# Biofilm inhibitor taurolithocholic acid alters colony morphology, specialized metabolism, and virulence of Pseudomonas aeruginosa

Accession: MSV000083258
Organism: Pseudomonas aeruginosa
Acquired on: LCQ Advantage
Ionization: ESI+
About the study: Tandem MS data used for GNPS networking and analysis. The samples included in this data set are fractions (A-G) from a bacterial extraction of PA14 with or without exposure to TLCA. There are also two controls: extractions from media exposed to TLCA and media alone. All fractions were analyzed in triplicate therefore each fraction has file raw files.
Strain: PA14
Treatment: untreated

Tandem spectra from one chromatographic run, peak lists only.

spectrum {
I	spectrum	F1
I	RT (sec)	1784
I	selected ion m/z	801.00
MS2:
447.82/41
474.98/100
547.17/15
570.10/21
613.24/29
654.03/49
688.89/33
782.29/7
}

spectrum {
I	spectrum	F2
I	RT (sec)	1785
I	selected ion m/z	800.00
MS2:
407.62/43
587.88/61
621.57/31
729.94/100
781.11/70
782.05/12
799.99/25
}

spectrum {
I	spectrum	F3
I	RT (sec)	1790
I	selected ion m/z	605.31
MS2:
278.38/3
306.53/8
353.82/3
362.25/8
369.44/6
370.59/3
410.16/13
416.65/5
418.55/14
425.61/8
436.84/13
482.87/7
493.05/60
549.07/100
549.79/10
594.92/52
595.95/4
}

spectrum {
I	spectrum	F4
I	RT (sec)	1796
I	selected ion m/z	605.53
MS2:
278.62/3
305.46/4
306.50/5
362.35/12
410.07/12
410.83/3
418.28/10
425.66/5
482.86/7
493.13/83
549.18/100
594.96/46
595.95/4
}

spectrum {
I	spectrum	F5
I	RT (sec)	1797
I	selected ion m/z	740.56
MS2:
349.63/13
366.87/4
371.51/76
384.99/9
401.58/45
439.34/7
456.48/25
467.19/55
516.01/15
568.78/14
580.65/10
581.97/40
592.27/36
601.39/43
608.93/58
609.89/16
629.29/48
675.71/43
681.41/3
707.74/31
721.75/100
723.29/7
724.44/43
}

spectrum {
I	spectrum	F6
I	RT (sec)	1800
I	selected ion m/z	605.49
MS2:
306.48/4
354.14/5
361.72/3
362.58/4
410.15/12
418.46/11
425.62/11
482.70/6
493.02/53
493.62/11
549.15/100
594.97/39
595.87/5
}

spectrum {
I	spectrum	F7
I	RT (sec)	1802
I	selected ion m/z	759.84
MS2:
264.79/6
266.26/5
266.94/5
267.87/8
268.65/3
280.87/29
282.08/21
282.78/8
297.68/9
298.46/100
299.47/39
300.51/8
312.57/3
342.07/4
344.28/4
354.82/5
358.42/27
359.35/15
414.65/6
415.65/4
428.68/28
429.80/38
430.77/11
502.70/34
503.70/57
504.74/10
}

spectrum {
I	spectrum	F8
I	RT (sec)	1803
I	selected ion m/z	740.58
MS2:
300.61/15
306.09/31
357.64/14
361.97/32
416.30/23
432.39/83
434.70/60
440.65/18
454.87/41
467.21/10
482.41/40
522.93/13
543.93/22
581.79/20
605.69/24
608.55/31
610.98/33
628.28/19
638.15/53
681.12/100
681.92/24
683.66/75
694.97/45
716.98/62
725.05/38
725.66/21
}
